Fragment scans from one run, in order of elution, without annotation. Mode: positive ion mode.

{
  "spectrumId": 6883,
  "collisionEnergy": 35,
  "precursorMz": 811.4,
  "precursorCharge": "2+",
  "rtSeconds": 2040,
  "mz_values": [665.9, 666.6, 680.0, 681.1, 722.3, 723.1, 727.8, 736.6, 737.5, 788.0, 789.1, 793.3, 794.1, 801.7, 994.5, 1065.6, 1066.5, 1164.6, 1165.5, 1166.4, 1221.6, 1222.6],
  "intensity_values": [9, 8, 52, 9, 7, 6, 6, 100, 16, 22, 4, 7, 5, 7, 4, 7, 4, 16, 11, 4, 6, 5]
}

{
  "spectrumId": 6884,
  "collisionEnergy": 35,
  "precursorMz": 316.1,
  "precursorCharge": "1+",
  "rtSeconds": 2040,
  "mz_values": [156.1, 189.9, 219.2, 222.1, 224.2, 255.3, 260.9, 265.0, 270.1, 272.6, 273.2, 274.8, 278.9, 283.3, 284.4, 286.0, 288.1, 294.2, 295.5, 297.4, 298.3, 299.2, 300.1, 301.2, 307.2, 307.9, 308.7, 316.3],
  "intensity_values": [12, 34, 10, 19, 19, 58, 56, 16, 47, 39, 36, 51, 21, 25, 24, 13, 65, 18, 14, 42, 100, 23, 38, 22, 37, 47, 38, 17]
}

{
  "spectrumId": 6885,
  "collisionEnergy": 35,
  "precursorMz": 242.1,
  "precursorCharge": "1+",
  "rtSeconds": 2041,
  "mz_values": [73.9, 93.1, 98.3, 102.3, 113.0, 116.2, 130.2, 149.0, 158.1, 184.3, 185.2, 185.9, 195.5, 196.9, 201.0, 204.1, 205.9, 210.3, 213.6, 214.7, 219.0, 221.3, 222.9, 224.1, 229.7, 232.4, 233.2, 233.8],
  "intensity_values": [10, 15, 15, 9, 12, 16, 10, 10, 25, 11, 27, 21, 35, 15, 100, 41, 14, 20, 48, 13, 15, 59, 27, 57, 16, 62, 46, 14]
}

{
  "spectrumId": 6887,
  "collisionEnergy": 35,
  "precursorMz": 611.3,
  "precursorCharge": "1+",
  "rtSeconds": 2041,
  "mz_values": [195.1, 196.2, 236.1, 237.1, 365.3, 366.2, 367.4, 368.2, 369.2, 397.3, 398.2, 399.3, 436.2, 437.2, 438.3, 448.3, 449.2, 450.2, 578.2, 579.3, 592.6, 593.2],
  "intensity_values": [15, 9, 7, 4, 5, 11, 4, 5, 10, 42, 96, 20, 7, 11, 3, 48, 100, 22, 36, 10, 7, 9]
}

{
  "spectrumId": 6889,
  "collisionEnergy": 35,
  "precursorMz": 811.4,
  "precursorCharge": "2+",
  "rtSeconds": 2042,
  "mz_values": [666.0, 679.9, 680.7, 722.6, 723.6, 728.1, 736.6, 737.5, 788.1, 789.0, 793.2, 794.1, 801.7, 994.4, 1065.5, 1066.5, 1164.6, 1165.5, 1166.5, 1221.5, 1222.5],
  "intensity_values": [11, 25, 24, 13, 3, 3, 100, 13, 16, 4, 8, 4, 6, 3, 6, 4, 13, 8, 3, 6, 4]
}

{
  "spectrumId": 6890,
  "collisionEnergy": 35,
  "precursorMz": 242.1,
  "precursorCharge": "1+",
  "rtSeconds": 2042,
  "mz_values": [88.2, 123.3, 141.0, 158.3, 159.7, 167.2, 171.7, 175.3, 176.2, 186.2, 198.1, 200.0, 201.0, 204.1, 205.1, 206.1, 210.2, 211.9, 213.9, 218.9, 220.0, 221.2, 223.2, 224.1, 225.0, 232.7, 234.0, 235.0],
  "intensity_values": [34, 12, 17, 27, 46, 13, 12, 12, 11, 25, 16, 34, 44, 55, 12, 78, 38, 10, 24, 15, 50, 39, 25, 100, 19, 31, 57, 14]
}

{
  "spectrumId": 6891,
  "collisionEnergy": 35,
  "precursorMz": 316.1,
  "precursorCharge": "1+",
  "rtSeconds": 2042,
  "mz_values": [145.8, 174.8, 177.1, 204.1, 213.3, 239.1, 254.5, 258.2, 261.0, 264.9, 272.1, 272.9, 274.6, 275.3, 276.0, 279.0, 283.3, 286.3, 287.9, 289.0, 292.9, 295.6, 296.6, 297.3, 298.1, 299.1, 300.4, 301.5],
  "intensity_values": [10, 17, 20, 9, 11, 18, 16, 10, 85, 19, 25, 62, 30, 43, 10, 31, 23, 21, 32, 24, 19, 14, 16, 69, 36, 19, 100, 25]
}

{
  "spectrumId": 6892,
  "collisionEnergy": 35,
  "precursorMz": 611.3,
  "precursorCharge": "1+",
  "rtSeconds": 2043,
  "mz_values": [174.2, 195.0, 196.1, 236.3, 237.1, 337.2, 365.2, 366.2, 367.2, 368.2, 369.2, 397.3, 398.3, 399.2, 435.2, 436.2, 437.3, 438.1, 448.3, 449.2, 450.2, 578.3, 579.3, 592.3, 593.2],
  "intensity_values": [3, 15, 6, 7, 3, 4, 6, 15, 4, 7, 11, 46, 99, 17, 4, 7, 14, 3, 48, 100, 21, 30, 9, 5, 9]
}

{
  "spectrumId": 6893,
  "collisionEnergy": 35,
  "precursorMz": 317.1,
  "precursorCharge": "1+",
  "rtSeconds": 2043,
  "mz_values": [205.5, 215.4, 223.2, 243.4, 247.2, 252.9, 258.4, 259.1, 260.9, 261.8, 271.1, 272.9, 274.0, 275.2, 275.9, 277.1, 279.2, 281.0, 284.1, 288.5, 291.7, 297.2, 298.2, 299.1, 301.1, 305.4, 309.0, 310.0],
  "intensity_values": [10, 18, 29, 17, 11, 40, 15, 11, 90, 16, 96, 35, 46, 20, 100, 21, 17, 11, 19, 27, 23, 13, 81, 43, 18, 20, 12, 12]
}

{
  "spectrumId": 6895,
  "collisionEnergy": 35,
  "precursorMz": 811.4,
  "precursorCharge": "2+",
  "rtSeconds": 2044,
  "mz_values": [308.2, 456.2, 657.3, 666.0, 667.0, 679.8, 680.5, 722.6, 723.5, 727.7, 736.3, 737.0, 737.9, 787.9, 788.6, 792.8, 793.7, 801.7, 994.4, 995.5, 1065.4, 1066.5, 1164.5, 1165.5, 1166.5, 1221.6, 1222.6],
  "intensity_values": [3, 4, 4, 20, 4, 42, 43, 20, 5, 6, 74, 100, 6, 12, 19, 4, 14, 12, 6, 4, 10, 7, 27, 19, 4, 12, 7]
}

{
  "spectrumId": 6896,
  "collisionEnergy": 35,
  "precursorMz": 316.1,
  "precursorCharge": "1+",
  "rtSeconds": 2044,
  "mz_values": [185.0, 206.3, 214.6, 222.0, 232.2, 246.2, 250.2, 255.2, 259.9, 260.9, 269.3, 270.2, 272.8, 273.6, 275.2, 278.8, 280.0, 285.3, 287.5, 288.2, 293.2, 296.1, 297.2, 298.1, 300.0, 302.3, 306.7, 307.7],
  "intensity_values": [20, 21, 31, 38, 24, 19, 28, 16, 23, 100, 21, 28, 61, 52, 27, 40, 25, 36, 54, 52, 22, 23, 98, 40, 26, 22, 29, 23]
}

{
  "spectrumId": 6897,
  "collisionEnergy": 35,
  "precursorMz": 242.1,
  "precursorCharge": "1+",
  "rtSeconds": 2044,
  "mz_values": [88.1, 116.1, 121.0, 132.6, 138.2, 150.3, 157.2, 159.2, 169.3, 172.3, 185.5, 187.8, 192.1, 197.4, 200.3, 200.9, 204.1, 206.0, 208.7, 214.1, 218.6, 221.1, 221.7, 223.7, 224.3, 228.1, 232.9, 234.3],
  "intensity_values": [36, 33, 15, 20, 29, 15, 16, 22, 23, 28, 43, 28, 17, 21, 67, 86, 28, 38, 55, 36, 47, 100, 44, 40, 50, 59, 90, 36]
}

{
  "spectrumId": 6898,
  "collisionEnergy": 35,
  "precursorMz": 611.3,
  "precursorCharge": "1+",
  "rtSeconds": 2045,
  "mz_values": [195.1, 196.1, 236.3, 237.3, 365.2, 366.2, 367.2, 368.2, 369.3, 381.2, 397.2, 398.3, 399.3, 436.1, 437.2, 448.2, 449.2, 450.3, 577.4, 578.3, 579.3, 592.5, 593.2],
  "intensity_values": [13, 5, 5, 4, 7, 13, 3, 6, 9, 3, 44, 99, 14, 7, 15, 41, 100, 17, 3, 28, 7, 4, 8]
}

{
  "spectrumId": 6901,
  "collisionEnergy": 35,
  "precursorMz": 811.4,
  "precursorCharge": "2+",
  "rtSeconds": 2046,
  "mz_values": [665.8, 666.5, 680.1, 681.1, 722.4, 723.0, 727.7, 736.6, 737.5, 787.9, 788.6, 793.2, 794.0, 801.8, 1065.5, 1066.5, 1164.5, 1165.6, 1166.6, 1221.5, 1222.5],
  "intensity_values": [7, 8, 50, 10, 9, 7, 3, 100, 19, 10, 11, 8, 3, 9, 8, 4, 16, 10, 4, 7, 4]
}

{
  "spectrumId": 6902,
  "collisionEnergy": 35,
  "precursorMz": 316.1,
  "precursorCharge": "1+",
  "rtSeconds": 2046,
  "mz_values": [134.1, 156.2, 162.2, 177.2, 186.2, 199.3, 203.9, 217.8, 235.1, 242.1, 246.2, 252.2, 261.2, 265.0, 268.8, 270.2, 273.0, 275.1, 278.1, 279.1, 288.2, 297.2, 298.4, 300.2, 301.1, 301.9, 306.6, 308.9],
  "intensity_values": [15, 9, 16, 11, 10, 10, 13, 14, 13, 10, 10, 12, 87, 11, 15, 74, 30, 8, 10, 19, 30, 75, 100, 16, 8, 10, 14, 27]
}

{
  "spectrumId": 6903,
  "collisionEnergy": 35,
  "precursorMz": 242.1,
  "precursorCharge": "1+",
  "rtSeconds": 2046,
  "mz_values": [102.4, 115.0, 129.1, 130.1, 138.4, 140.3, 154.2, 157.2, 158.2, 162.9, 166.3, 185.2, 195.9, 198.2, 199.2, 200.1, 201.0, 204.0, 210.1, 212.9, 214.0, 219.0, 219.9, 221.6, 224.2, 226.0, 228.4, 233.6],
  "intensity_values": [6, 7, 6, 6, 9, 6, 10, 7, 8, 7, 8, 25, 18, 11, 18, 7, 21, 32, 11, 19, 30, 18, 21, 20, 100, 10, 5, 8]
}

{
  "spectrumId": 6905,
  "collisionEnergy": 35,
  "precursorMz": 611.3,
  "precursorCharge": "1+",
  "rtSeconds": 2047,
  "mz_values": [195.1, 196.1, 236.1, 365.2, 366.3, 367.3, 368.4, 369.2, 397.2, 398.2, 399.3, 436.2, 437.2, 438.3, 448.2, 449.2, 450.2, 578.3, 579.2, 592.4, 593.2],
  "intensity_values": [12, 5, 6, 7, 12, 4, 5, 9, 42, 88, 20, 6, 13, 3, 43, 100, 19, 24, 8, 3, 7]
}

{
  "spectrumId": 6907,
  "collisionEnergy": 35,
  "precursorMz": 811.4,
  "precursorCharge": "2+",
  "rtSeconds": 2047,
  "mz_values": [665.8, 666.5, 680.1, 681.0, 722.6, 723.6, 728.0, 736.6, 737.6, 788.1, 788.9, 793.2, 794.0, 801.9, 994.4, 1065.5, 1066.5, 1164.6, 1165.6, 1166.5, 1221.5, 1222.6],
  "intensity_values": [7, 7, 48, 12, 13, 3, 5, 100, 16, 18, 4, 9, 4, 11, 5, 8, 3, 16, 10, 4, 5, 5]
}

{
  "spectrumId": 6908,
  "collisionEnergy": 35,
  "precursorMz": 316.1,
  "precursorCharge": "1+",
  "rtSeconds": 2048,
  "mz_values": [95.2, 192.3, 200.2, 219.2, 226.1, 245.1, 256.2, 259.2, 260.1, 261.1, 270.2, 271.1, 272.9, 273.8, 275.1, 279.0, 280.3, 284.0, 286.2, 287.4, 288.1, 292.2, 294.2, 297.4, 298.1, 300.0, 306.8, 308.2],
  "intensity_values": [11, 14, 31, 15, 20, 17, 17, 10, 19, 100, 18, 27, 79, 11, 42, 35, 18, 20, 21, 16, 42, 26, 14, 99, 95, 90, 29, 55]
}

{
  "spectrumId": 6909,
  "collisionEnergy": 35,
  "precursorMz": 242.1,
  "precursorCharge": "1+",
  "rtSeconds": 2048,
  "mz_values": [71.2, 79.1, 85.3, 97.3, 130.2, 135.3, 149.3, 157.4, 158.2, 159.1, 164.2, 176.1, 182.0, 188.1, 196.2, 198.1, 199.4, 201.0, 204.0, 210.5, 218.6, 219.2, 221.3, 223.1, 224.2, 225.2, 227.1, 232.9],
  "intensity_values": [6, 6, 9, 11, 7, 6, 12, 11, 11, 11, 13, 6, 12, 6, 10, 14, 13, 100, 21, 8, 26, 14, 61, 18, 31, 10, 17, 9]
}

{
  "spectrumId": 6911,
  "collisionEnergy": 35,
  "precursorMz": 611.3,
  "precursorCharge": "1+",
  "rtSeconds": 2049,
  "mz_values": [195.1, 196.1, 236.0, 237.1, 365.3, 366.2, 368.2, 369.2, 397.2, 398.2, 399.2, 435.3, 436.2, 437.3, 438.3, 448.2, 449.2, 450.3, 578.3, 579.2, 592.3, 593.1],
  "intensity_values": [14, 6, 6, 5, 7, 11, 7, 11, 38, 94, 20, 3, 5, 13, 3, 42, 100, 19, 31, 10, 3, 8]
}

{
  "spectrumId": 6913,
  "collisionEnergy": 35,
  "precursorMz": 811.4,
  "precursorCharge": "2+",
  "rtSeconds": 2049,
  "mz_values": [665.8, 666.6, 680.1, 681.1, 722.4, 723.1, 727.7, 736.6, 737.5, 787.9, 788.6, 793.2, 794.0, 801.8, 994.5, 1065.5, 1066.5, 1164.6, 1165.6, 1221.5],
  "intensity_values": [6, 7, 51, 11, 7, 6, 5, 100, 19, 10, 11, 8, 4, 6, 4, 6, 4, 17, 10, 7]
}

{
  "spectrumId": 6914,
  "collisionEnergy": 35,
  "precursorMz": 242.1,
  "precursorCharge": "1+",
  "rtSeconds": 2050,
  "mz_values": [107.1, 108.3, 115.8, 120.0, 123.2, 130.2, 157.2, 158.1, 166.1, 171.8, 176.0, 185.4, 188.3, 196.0, 200.0, 201.0, 202.9, 204.1, 206.2, 214.6, 220.0, 221.1, 221.7, 223.4, 224.2, 225.1, 228.0, 233.8],
  "intensity_values": [5, 6, 6, 9, 5, 6, 31, 6, 9, 8, 7, 17, 9, 7, 11, 66, 17, 30, 6, 13, 10, 19, 5, 15, 100, 18, 9, 13]
}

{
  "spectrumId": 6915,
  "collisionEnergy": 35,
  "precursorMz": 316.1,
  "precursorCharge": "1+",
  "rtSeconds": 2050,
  "mz_values": [119.2, 164.1, 169.0, 186.9, 203.3, 214.2, 215.9, 219.3, 237.4, 251.2, 255.1, 261.1, 269.7, 270.4, 273.2, 274.1, 274.9, 279.2, 286.1, 287.9, 295.8, 297.2, 298.4, 300.4, 301.2, 302.2, 306.8, 307.7],
  "intensity_values": [6, 10, 8, 10, 15, 12, 10, 7, 9, 9, 11, 97, 24, 19, 76, 10, 10, 30, 7, 28, 36, 24, 100, 32, 25, 8, 16, 12]
}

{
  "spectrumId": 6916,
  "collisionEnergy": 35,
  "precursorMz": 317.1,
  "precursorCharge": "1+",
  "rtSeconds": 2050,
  "mz_values": [176.8, 207.3, 252.3, 253.2, 256.4, 260.1, 261.1, 262.1, 271.2, 273.1, 273.9, 276.1, 277.0, 279.0, 280.3, 281.1, 285.1, 288.5, 289.3, 295.0, 296.7, 298.2, 299.1, 300.9, 302.2, 308.4, 309.2, 317.1],
  "intensity_values": [28, 17, 22, 30, 18, 22, 87, 21, 100, 67, 46, 34, 15, 22, 14, 24, 14, 32, 16, 20, 39, 82, 91, 16, 16, 68, 23, 26]
}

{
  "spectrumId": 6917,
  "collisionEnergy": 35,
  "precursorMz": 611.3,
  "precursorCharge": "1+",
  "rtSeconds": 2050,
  "mz_values": [195.2, 196.1, 236.2, 237.3, 365.2, 366.3, 367.3, 368.2, 369.2, 397.3, 398.3, 399.2, 435.2, 436.2, 437.3, 448.3, 449.3, 450.3, 578.3, 579.3, 592.3, 593.2],
  "intensity_values": [13, 5, 6, 4, 6, 11, 4, 6, 10, 47, 95, 16, 3, 7, 13, 40, 100, 19, 31, 8, 5, 8]
}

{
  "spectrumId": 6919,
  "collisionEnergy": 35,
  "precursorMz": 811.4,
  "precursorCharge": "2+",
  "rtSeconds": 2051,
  "mz_values": [666.0, 679.8, 680.6, 722.6, 728.1, 736.6, 737.5, 788.1, 789.0, 793.6, 801.7, 994.5, 1065.5, 1066.5, 1164.5, 1165.6, 1166.7, 1221.6, 1222.5],
  "intensity_values": [12, 26, 32, 12, 5, 100, 13, 19, 5, 7, 7, 4, 7, 4, 15, 10, 4, 8, 4]
}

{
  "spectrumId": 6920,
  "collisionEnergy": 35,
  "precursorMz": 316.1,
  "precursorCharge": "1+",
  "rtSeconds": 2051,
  "mz_values": [109.2, 123.2, 151.1, 152.0, 181.0, 187.2, 202.1, 203.0, 255.3, 256.1, 260.0, 261.0, 268.6, 273.0, 273.7, 275.0, 279.1, 280.3, 287.6, 288.2, 289.8, 292.6, 297.4, 298.2, 300.2, 301.2, 306.7, 308.2],
  "intensity_values": [12, 14, 16, 11, 19, 11, 22, 20, 17, 11, 23, 100, 22, 61, 17, 38, 13, 19, 30, 23, 13, 14, 85, 67, 40, 28, 30, 20]
}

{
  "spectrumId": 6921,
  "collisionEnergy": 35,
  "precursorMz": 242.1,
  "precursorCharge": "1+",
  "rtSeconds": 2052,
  "mz_values": [81.0, 87.0, 88.1, 100.0, 110.2, 123.3, 135.0, 136.3, 157.0, 167.1, 170.3, 171.2, 181.6, 185.3, 198.0, 199.2, 201.0, 204.0, 206.0, 219.1, 221.2, 221.9, 222.7, 224.1, 225.3, 227.2, 228.2, 233.2],
  "intensity_values": [15, 19, 17, 10, 11, 11, 11, 9, 11, 16, 25, 9, 13, 23, 12, 10, 74, 59, 25, 18, 42, 24, 29, 100, 11, 15, 14, 33]
}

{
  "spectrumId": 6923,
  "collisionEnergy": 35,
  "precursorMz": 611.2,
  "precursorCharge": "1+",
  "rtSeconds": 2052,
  "mz_values": [195.2, 196.1, 236.2, 237.2, 365.2, 366.3, 368.2, 369.2, 397.2, 398.2, 399.2, 436.2, 437.1, 448.2, 449.2, 450.2, 578.2, 579.3, 592.5, 593.3],
  "intensity_values": [12, 7, 8, 3, 6, 10, 5, 9, 41, 100, 19, 7, 11, 41, 91, 15, 35, 8, 3, 9]
}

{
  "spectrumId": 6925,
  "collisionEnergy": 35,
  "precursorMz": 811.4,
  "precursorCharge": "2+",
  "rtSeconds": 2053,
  "mz_values": [665.8, 666.5, 680.1, 681.1, 722.4, 723.1, 736.6, 737.5, 787.8, 788.5, 793.2, 794.1, 801.8, 1065.5, 1066.5, 1164.5, 1165.5, 1221.6, 1222.7],
  "intensity_values": [7, 7, 48, 7, 7, 10, 100, 21, 11, 12, 8, 3, 7, 8, 3, 15, 10, 7, 3]
}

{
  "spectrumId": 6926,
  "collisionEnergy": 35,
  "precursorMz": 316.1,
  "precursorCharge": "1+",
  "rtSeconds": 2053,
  "mz_values": [121.2, 151.1, 162.1, 171.2, 231.2, 245.2, 246.2, 251.2, 255.3, 259.4, 260.2, 261.1, 269.3, 270.1, 271.6, 273.2, 274.2, 274.9, 279.6, 286.2, 287.3, 288.2, 295.5, 297.1, 298.3, 300.2, 306.7, 308.6],
  "intensity_values": [14, 20, 23, 17, 17, 14, 12, 25, 69, 15, 66, 100, 14, 24, 26, 60, 57, 21, 13, 21, 26, 49, 29, 48, 79, 73, 57, 16]
}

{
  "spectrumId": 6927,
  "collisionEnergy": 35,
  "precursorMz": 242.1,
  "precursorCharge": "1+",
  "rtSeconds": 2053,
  "mz_values": [74.2, 81.4, 109.1, 112.1, 116.1, 122.0, 124.2, 148.8, 157.2, 176.0, 181.4, 185.2, 196.3, 197.3, 198.8, 200.9, 204.0, 210.2, 214.4, 218.8, 221.3, 222.2, 223.1, 224.0, 225.4, 229.9, 233.0, 234.1],
  "intensity_values": [15, 15, 8, 18, 17, 16, 9, 13, 12, 11, 10, 14, 29, 21, 8, 63, 42, 13, 8, 16, 27, 9, 17, 82, 22, 7, 26, 100]
}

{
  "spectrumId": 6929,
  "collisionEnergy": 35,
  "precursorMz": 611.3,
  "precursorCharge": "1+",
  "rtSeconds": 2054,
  "mz_values": [195.1, 196.2, 236.2, 237.2, 365.1, 366.2, 367.2, 368.2, 369.2, 397.3, 398.2, 399.2, 436.2, 437.1, 445.0, 448.1, 449.2, 450.3, 577.5, 578.3, 579.2, 592.3, 593.1],
  "intensity_values": [12, 8, 6, 4, 5, 15, 5, 6, 11, 41, 94, 22, 8, 12, 3, 42, 100, 21, 4, 26, 10, 4, 12]
}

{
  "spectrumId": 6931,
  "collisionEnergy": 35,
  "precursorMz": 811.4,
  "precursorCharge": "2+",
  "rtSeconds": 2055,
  "mz_values": [666.1, 679.9, 680.6, 722.7, 727.7, 736.6, 737.5, 788.1, 789.1, 793.0, 793.6, 801.8, 994.4, 1065.5, 1066.5, 1164.5, 1165.6, 1166.6, 1221.5, 1222.6],
  "intensity_values": [14, 32, 25, 14, 4, 100, 16, 17, 6, 4, 7, 6, 4, 8, 4, 19, 10, 3, 6, 4]
}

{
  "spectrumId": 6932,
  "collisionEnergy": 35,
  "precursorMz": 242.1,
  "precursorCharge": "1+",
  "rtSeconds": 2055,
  "mz_values": [72.9, 100.1, 102.4, 130.1, 132.4, 136.2, 143.2, 148.1, 157.2, 168.1, 171.2, 172.1, 185.1, 193.1, 196.2, 200.0, 201.0, 204.2, 206.1, 212.4, 214.0, 219.1, 220.4, 221.5, 223.2, 224.2, 233.2, 234.1],
  "intensity_values": [12, 9, 10, 15, 9, 8, 9, 9, 12, 23, 9, 14, 11, 20, 11, 10, 100, 18, 21, 13, 20, 8, 16, 21, 16, 72, 57, 13]
}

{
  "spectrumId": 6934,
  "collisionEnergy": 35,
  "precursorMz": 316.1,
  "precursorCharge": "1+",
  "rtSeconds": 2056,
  "mz_values": [123.1, 143.4, 153.3, 175.3, 177.2, 203.4, 218.4, 257.4, 259.1, 261.0, 269.7, 271.1, 272.7, 273.5, 274.9, 279.2, 285.1, 287.2, 288.0, 288.8, 293.7, 297.2, 298.0, 298.9, 300.3, 306.4, 307.0, 308.0],
  "intensity_values": [12, 12, 17, 12, 41, 19, 16, 22, 21, 57, 48, 46, 28, 48, 65, 61, 16, 41, 67, 25, 40, 72, 100, 18, 25, 17, 22, 25]
}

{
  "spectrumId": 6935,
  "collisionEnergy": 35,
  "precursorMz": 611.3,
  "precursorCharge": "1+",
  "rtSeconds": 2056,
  "mz_values": [195.1, 196.2, 236.2, 237.3, 365.3, 366.2, 367.2, 368.2, 369.2, 397.2, 398.3, 399.2, 436.3, 437.2, 448.3, 449.2, 450.3, 578.3, 579.3, 592.3, 593.2],
  "intensity_values": [11, 7, 7, 4, 4, 12, 4, 6, 9, 47, 100, 11, 7, 13, 46, 90, 17, 29, 6, 4, 8]
}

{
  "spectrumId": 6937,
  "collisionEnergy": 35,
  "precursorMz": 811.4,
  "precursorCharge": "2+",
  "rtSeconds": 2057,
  "mz_values": [308.3, 456.3, 665.8, 666.5, 667.1, 680.1, 681.1, 722.7, 723.5, 727.8, 736.4, 737.1, 737.9, 788.1, 789.1, 792.9, 793.7, 801.5, 802.2, 994.6, 995.5, 1065.5, 1066.6, 1164.6, 1165.6, 1166.6, 1221.6, 1222.6],
  "intensity_values": [5, 4, 14, 8, 4, 90, 14, 26, 4, 10, 99, 100, 9, 37, 9, 5, 13, 6, 7, 6, 4, 10, 8, 29, 21, 4, 10, 7]
}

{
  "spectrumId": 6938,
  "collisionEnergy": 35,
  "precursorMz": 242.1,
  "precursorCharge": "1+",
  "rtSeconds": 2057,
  "mz_values": [94.3, 109.1, 157.2, 158.1, 179.2, 185.2, 186.3, 188.5, 196.2, 197.3, 198.2, 199.3, 200.3, 201.1, 204.1, 205.4, 206.2, 207.1, 210.1, 211.2, 213.1, 214.3, 218.7, 221.5, 224.2, 229.7, 230.3, 233.4],
  "intensity_values": [10, 8, 15, 11, 8, 22, 9, 7, 9, 11, 13, 19, 16, 100, 32, 19, 11, 7, 21, 12, 18, 26, 13, 8, 37, 21, 12, 21]
}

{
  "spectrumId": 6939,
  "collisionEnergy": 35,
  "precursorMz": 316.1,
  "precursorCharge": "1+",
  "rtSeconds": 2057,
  "mz_values": [109.4, 114.3, 162.2, 216.3, 231.2, 244.8, 260.9, 268.1, 270.2, 272.0, 273.0, 273.7, 274.5, 275.3, 278.9, 280.3, 283.4, 285.4, 288.3, 294.1, 297.2, 298.3, 299.2, 300.3, 306.3, 307.2, 308.2, 312.2],
  "intensity_values": [12, 15, 30, 14, 12, 12, 100, 18, 17, 25, 58, 19, 43, 22, 13, 16, 22, 18, 34, 22, 47, 18, 17, 15, 30, 21, 37, 19]
}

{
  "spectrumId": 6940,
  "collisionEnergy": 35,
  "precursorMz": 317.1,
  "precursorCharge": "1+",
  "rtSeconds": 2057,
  "mz_values": [136.2, 144.3, 150.9, 177.2, 223.1, 229.1, 239.2, 242.3, 261.0, 262.1, 263.1, 271.1, 273.0, 274.0, 275.3, 275.9, 276.9, 279.1, 287.3, 289.2, 294.6, 298.7, 299.3, 300.1, 301.1, 303.8, 308.5, 309.3],
  "intensity_values": [12, 18, 12, 16, 22, 15, 15, 31, 60, 36, 28, 66, 98, 31, 16, 15, 13, 19, 23, 23, 25, 100, 77, 19, 37, 19, 50, 15]
}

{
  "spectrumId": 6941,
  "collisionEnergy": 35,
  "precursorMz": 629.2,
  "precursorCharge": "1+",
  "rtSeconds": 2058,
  "mz_values": [207.1, 208.1, 223.1, 224.1, 266.7, 354.9, 356.1, 371.0, 372.0, 429.3, 430.0, 445.9, 497.6, 533.6, 543.0, 548.9, 549.8, 567.9, 568.8, 573.7, 579.5, 583.0, 593.5, 605.9, 610.3, 611.2, 613.4, 614.1],
  "intensity_values": [24, 16, 37, 15, 13, 52, 37, 100, 89, 12, 12, 55, 16, 13, 26, 94, 25, 22, 14, 50, 40, 15, 56, 33, 40, 28, 37, 32]
}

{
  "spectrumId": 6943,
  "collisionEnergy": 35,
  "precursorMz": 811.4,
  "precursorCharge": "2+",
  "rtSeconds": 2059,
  "mz_values": [665.8, 666.6, 680.1, 681.1, 722.7, 727.9, 736.6, 737.5, 788.1, 789.2, 792.9, 793.6, 801.7, 1065.4, 1066.5, 1164.6, 1165.5, 1166.6, 1221.5, 1222.6],
  "intensity_values": [5, 7, 50, 8, 13, 4, 100, 16, 17, 3, 3, 8, 7, 6, 4, 15, 9, 3, 6, 4]
}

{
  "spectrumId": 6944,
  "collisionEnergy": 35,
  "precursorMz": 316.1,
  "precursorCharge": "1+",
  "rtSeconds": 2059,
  "mz_values": [175.2, 187.1, 189.1, 212.8, 218.2, 227.0, 246.3, 259.5, 261.1, 263.1, 267.2, 269.2, 272.2, 273.1, 274.9, 276.2, 279.1, 286.5, 287.4, 288.0, 289.2, 297.2, 298.2, 299.2, 300.3, 300.9, 306.7, 308.0],
  "intensity_values": [12, 10, 18, 36, 11, 14, 12, 24, 100, 16, 14, 10, 31, 43, 36, 12, 33, 24, 12, 37, 12, 89, 41, 11, 53, 47, 22, 26]
}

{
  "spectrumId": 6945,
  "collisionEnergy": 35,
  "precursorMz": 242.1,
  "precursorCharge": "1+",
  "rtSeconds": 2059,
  "mz_values": [79.2, 83.2, 102.2, 103.1, 114.0, 130.2, 153.3, 157.1, 168.1, 171.3, 185.2, 186.2, 196.1, 199.0, 200.1, 201.1, 204.1, 206.1, 210.2, 211.2, 213.3, 214.1, 219.3, 221.2, 221.9, 223.1, 224.1, 225.2],
  "intensity_values": [12, 10, 18, 10, 16, 12, 12, 20, 17, 11, 16, 14, 9, 27, 17, 100, 33, 21, 17, 11, 20, 11, 10, 51, 18, 19, 83, 22]
}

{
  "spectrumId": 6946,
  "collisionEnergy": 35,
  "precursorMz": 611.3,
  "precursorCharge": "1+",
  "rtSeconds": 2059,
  "mz_values": [195.1, 196.1, 236.1, 237.2, 365.3, 366.2, 368.2, 369.2, 397.3, 398.2, 399.2, 436.3, 437.2, 448.2, 449.2, 450.2, 578.3, 579.3, 592.4, 593.2],
  "intensity_values": [13, 7, 7, 4, 5, 11, 5, 11, 46, 100, 17, 6, 12, 44, 97, 18, 31, 9, 4, 10]
}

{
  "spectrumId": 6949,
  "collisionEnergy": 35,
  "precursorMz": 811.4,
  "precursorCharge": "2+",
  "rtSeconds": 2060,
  "mz_values": [666.1, 679.8, 680.5, 722.6, 728.2, 736.6, 737.5, 788.1, 789.1, 793.2, 794.0, 802.1, 994.5, 1065.5, 1066.4, 1164.6, 1165.6, 1221.6, 1222.6],
  "intensity_values": [16, 29, 29, 14, 4, 100, 17, 19, 4, 8, 3, 4, 3, 8, 4, 16, 9, 7, 4]
}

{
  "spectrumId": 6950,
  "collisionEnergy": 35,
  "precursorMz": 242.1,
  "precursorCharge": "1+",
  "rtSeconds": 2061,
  "mz_values": [88.3, 101.9, 114.4, 123.3, 135.5, 156.8, 157.4, 158.3, 168.0, 179.2, 196.2, 197.0, 199.8, 201.0, 203.9, 206.0, 207.2, 210.2, 213.2, 214.1, 219.1, 221.2, 223.2, 224.1, 228.9, 233.0, 234.2, 238.0],
  "intensity_values": [11, 9, 9, 9, 21, 14, 11, 19, 14, 8, 21, 15, 29, 100, 64, 46, 12, 10, 9, 41, 22, 56, 42, 90, 9, 33, 24, 8]
}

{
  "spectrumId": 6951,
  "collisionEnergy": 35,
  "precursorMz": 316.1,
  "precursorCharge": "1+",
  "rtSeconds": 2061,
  "mz_values": [117.2, 133.0, 160.2, 187.7, 218.2, 221.8, 232.4, 237.3, 251.1, 255.1, 261.0, 270.2, 272.1, 273.1, 274.2, 278.7, 283.5, 287.5, 288.1, 289.8, 292.7, 295.6, 297.4, 298.3, 300.3, 306.7, 308.2, 313.0],
  "intensity_values": [17, 17, 18, 16, 17, 16, 20, 23, 30, 40, 100, 23, 14, 54, 23, 17, 16, 29, 42, 13, 20, 43, 100, 36, 43, 51, 18, 15]
}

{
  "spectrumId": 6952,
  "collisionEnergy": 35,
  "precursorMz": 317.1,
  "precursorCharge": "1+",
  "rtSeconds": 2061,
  "mz_values": [109.1, 121.0, 162.0, 180.4, 186.2, 247.1, 253.1, 260.1, 261.0, 262.1, 271.0, 273.1, 274.2, 276.0, 279.1, 285.0, 287.2, 288.6, 289.7, 291.2, 293.9, 295.0, 298.5, 299.4, 301.0, 307.4, 308.5, 309.5],
  "intensity_values": [9, 9, 12, 10, 11, 10, 39, 12, 69, 20, 100, 46, 9, 34, 19, 19, 20, 39, 19, 18, 11, 12, 100, 15, 43, 22, 38, 41]
}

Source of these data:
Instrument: LTQ-FT (Thermo Fisher Scientific)
Sample: blank injection
Data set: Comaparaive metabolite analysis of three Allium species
